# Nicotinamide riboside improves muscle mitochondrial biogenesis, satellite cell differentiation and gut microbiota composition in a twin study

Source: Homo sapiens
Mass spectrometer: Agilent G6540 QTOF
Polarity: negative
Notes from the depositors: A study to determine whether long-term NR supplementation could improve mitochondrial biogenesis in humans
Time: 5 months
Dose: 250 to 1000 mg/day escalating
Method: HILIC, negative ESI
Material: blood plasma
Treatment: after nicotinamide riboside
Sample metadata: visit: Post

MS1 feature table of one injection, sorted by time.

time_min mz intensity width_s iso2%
0.08 643.006 9.4e2 4 -
0.09 412.994 1.1e3 7 -
0.10 354.991 1.1e3 9 -
0.10 316.988 8.3e2 7 -
0.11 1033.994 1.2e3 11 -
0.11 381.000 1.1e3 6 -
0.11 733.005 1.0e3 4 -
0.11 246.982 8.4e2 16 -
0.12 428.997 1.2e3 12 -
0.12 791.006 7.9e2 6 -
0.13 284.991 1.1e3 7 -
0.13 259.000 1.1e3 9 -
0.13 366.995 8.5e2 4 -
0.13 783.010 8.3e2 4 -
0.14 432.993 1.2e3 21 -
0.14 758.998 1.0e3 9 -
0.14 644.992 9.5e2 10 -
0.14 861.005 9.0e2 19 -
0.15 342.994 1.1e3 4 -
0.16 678.999 1.1e3 18 -
0.16 749.001 1.0e3 21 -
0.16 716.994 1.0e3 8 -
0.16 937.010 8.3e2 15 -
0.17 731.003 1.2e3 10 -
0.17 604.995 1.1e3 6 -
0.17 529.006 8.6e2 4 -
0.17 835.001 8.0e2 11 -
0.18 378.994 1.0e3 11 -
0.18 737.011 1.0e3 6 -
0.18 817.007 8.0e2 19 -
0.19 615.002 1.2e3 9 -
0.19 653.005 1.1e3 7 -
0.19 384.994 1.1e3 13 -
0.19 623.003 1.0e3 5 -
0.19 240.990 8.5e2 13 -
0.19 639.006 8.5e2 7 -
0.19 753.010 8.1e2 4 -
0.19 871.003 7.9e2 15 -
0.20 434.993 1.1e3 13 -
0.20 475.002 1.1e3 7 -
0.20 831.006 9.0e2 8 -
0.20 745.001 8.5e2 11 -
0.20 933.014 8.0e2 11 -
0.20 252.989 7.9e2 7 -
0.21 316.996 8.1e2 2 -
0.22 739.000 1.2e3 7 -
0.22 380.994 1.0e3 13 -
0.22 256.990 9.4e2 9 -
0.23 719.010 9.7e2 7 -
0.23 793.008 9.4e2 5 -
0.23 742.997 9.0e2 7 -
0.23 784.998 8.6e2 4 -
0.23 574.995 8.1e2 4 -
0.24 829.003 1.1e3 15 -
0.24 366.996 1.1e3 5 -
0.24 554.994 1.0e3 6 -
0.24 833.011 9.4e2 7 -
0.24 664.996 9.3e2 4 -
0.24 330.991 8.8e2 11 -
0.24 283.000 8.1e2 12 -
0.24 927.010 8.0e2 10 -
0.25 478.995 1.2e3 10 -
0.25 569.001 1.1e3 4 -
0.25 727.006 1.1e3 12 -
0.25 354.998 9.7e2 6 -
0.25 280.986 9.7e2 10 -
0.26 488.998 1.1e3 9 -
0.26 597.001 1.0e3 3 -
0.26 560.991 9.3e2 3 -
0.26 180.988 8.2e2 10 -
0.27 403.000 1.1e3 5 -
0.27 404.990 1.0e3 8 -
0.27 362.993 1.0e3 15 -
0.27 708.994 1.0e3 7 -
0.27 360.994 9.9e2 11 -
0.27 693.010 9.8e2 7 -
0.27 412.992 9.5e2 4 -
0.27 284.991 8.1e2 7 -
0.28 622.995 1.1e3 16 -
0.28 316.986 1.1e3 4 -
0.28 679.006 1.0e3 6 -
0.28 258.998 9.9e2 4 -
0.28 480.993 9.8e2 7 -
0.28 796.994 9.5e2 12 -
0.29 456.993 1.2e3 13 -
0.29 632.994 1.2e3 10 -
0.29 562.995 1.1e3 12 -
0.29 428.991 1.1e3 9 -
0.29 1033.987 1.0e3 10 -
0.29 352.992 9.7e2 9 -
0.30 576.999 9.9e2 10 -
0.30 835.008 9.5e2 7 -
0.30 895.008 9.4e2 9 -
0.30 745.013 9.1e2 4 -
0.30 867.011 8.5e2 17 -
0.30 702.995 8.1e2 9 -
0.31 274.993 9.5e2 6 -
0.31 772.996 8.3e2 7 -
0.33 569.003 1.2e3 6 -
0.33 288.996 1.1e3 10 -
0.33 847.011 8.4e2 6 -
0.34 354.991 1.2e3 6 -
0.34 422.994 1.1e3 3 -
0.34 782.993 1.1e3 4 -
0.34 688.998 8.5e2 8 -
0.34 989.007 8.1e2 10 -
0.34 758.998 7.8e2 5 -
0.35 410.993 1.2e3 18 -
0.35 332.997 1.2e3 7 -
0.35 587.004 9.6e2 5 -
0.36 545.000 1.2e3 5 -
0.36 374.989 1.2e3 4 -
0.36 316.991 1.2e3 6 -
0.36 344.991 1.1e3 5 -
0.36 418.990 9.3e2 6 -
0.36 943.001 8.5e2 6 -
0.36 767.012 8.2e2 4 -
0.37 550.995 1.2e3 13 -
0.37 710.999 1.0e3 10 -
0.37 648.994 9.5e2 3 -
0.38 512.994 1.2e3 11 -
0.38 842.996 9.6e2 6 -
0.38 334.989 9.1e2 4 -
0.38 272.999 8.9e2 7 -
0.38 462.993 8.8e2 7 -
0.39 727.001 1.1e3 9 -
0.39 584.991 8.4e2 4 -
0.39 328.990 8.1e2 6 -
0.44 228.992 1.2e3 29 -
0.44 899.012 1.1e3 18 -
0.44 889.009 9.4e2 29 -
0.44 1023.014 8.6e2 32 -
0.45 793.004 1.2e3 25 -
0.45 763.008 1.2e3 13 -
0.45 771.008 1.1e3 33 -
0.45 719.007 1.1e3 24 -
0.45 783.011 1.1e3 28 -
0.45 833.003 1.0e3 17 -
0.45 855.008 9.8e2 18 -
0.45 1045.009 8.6e2 10 -
0.45 857.002 8.6e2 18 -
0.45 278.990 8.5e2 24 -
0.45 881.004 8.4e2 32 -
0.45 971.015 7.9e2 7 -
0.46 657.002 1.2e3 23 -
0.46 679.007 1.2e3 2 -
0.46 520.999 1.2e3 21 -
0.46 330.993 1.2e3 9 -
0.46 685.000 1.2e3 20 -
0.46 354.994 1.2e3 13 -
0.46 789.007 1.2e3 11 -
0.46 809.010 1.2e3 22 -
0.46 751.005 1.2e3 52 -
0.46 767.002 1.2e3 61 -
0.46 859.003 1.1e3 21 -
0.46 847.007 1.1e3 34 -
0.46 827.006 1.1e3 26 -
0.46 903.008 1.1e3 20 -
0.46 787.007 1.1e3 10 -
0.46 282.995 1.0e3 12 -
0.46 839.007 1.0e3 13 -
0.46 208.985 1.0e3 13 -
0.46 887.009 9.5e2 23 -
0.46 993.008 9.5e2 9 -
0.46 989.019 9.5e2 9 -
0.46 855.014 9.4e2 14 -
0.46 894.998 9.4e2 12 -
0.46 925.011 9.1e2 34 -
0.46 833.013 9.1e2 7 -
0.46 907.012 8.9e2 30 -
0.46 933.016 8.9e2 12 -
0.46 943.012 8.8e2 10 -
0.46 901.007 8.7e2 12 -
0.47 607.000 1.2e3 10 -
0.47 328.995 1.2e3 4 -
0.47 769.004 1.2e3 60 -
0.47 465.002 1.2e3 13 -
0.47 755.007 1.2e3 24 -
0.47 288.996 1.1e3 11 -
0.47 745.001 1.1e3 17 -
0.47 673.003 1.1e3 18 -
0.47 841.009 1.1e3 24 -
0.47 821.005 1.1e3 21 -
0.47 759.004 1.1e3 43 -
0.47 917.017 1.1e3 7 -
0.47 823.005 1.1e3 7 -
0.47 813.000 1.1e3 11 -
0.47 209.002 1.1e3 5 -
0.47 867.004 1.1e3 7 -
0.47 781.003 1.1e3 33 -
0.47 837.003 1.0e3 25 -
0.47 863.005 1.0e3 45 -
0.47 941.011 1.0e3 15 -
0.47 877.008 9.4e2 25 -
0.47 1027.006 8.9e2 4 -
0.47 913.005 8.7e2 6 -
0.47 965.010 8.2e2 30 -
0.48 753.009 1.2e3 26 -
0.48 360.996 1.2e3 5 -
0.48 749.002 1.1e3 9 -
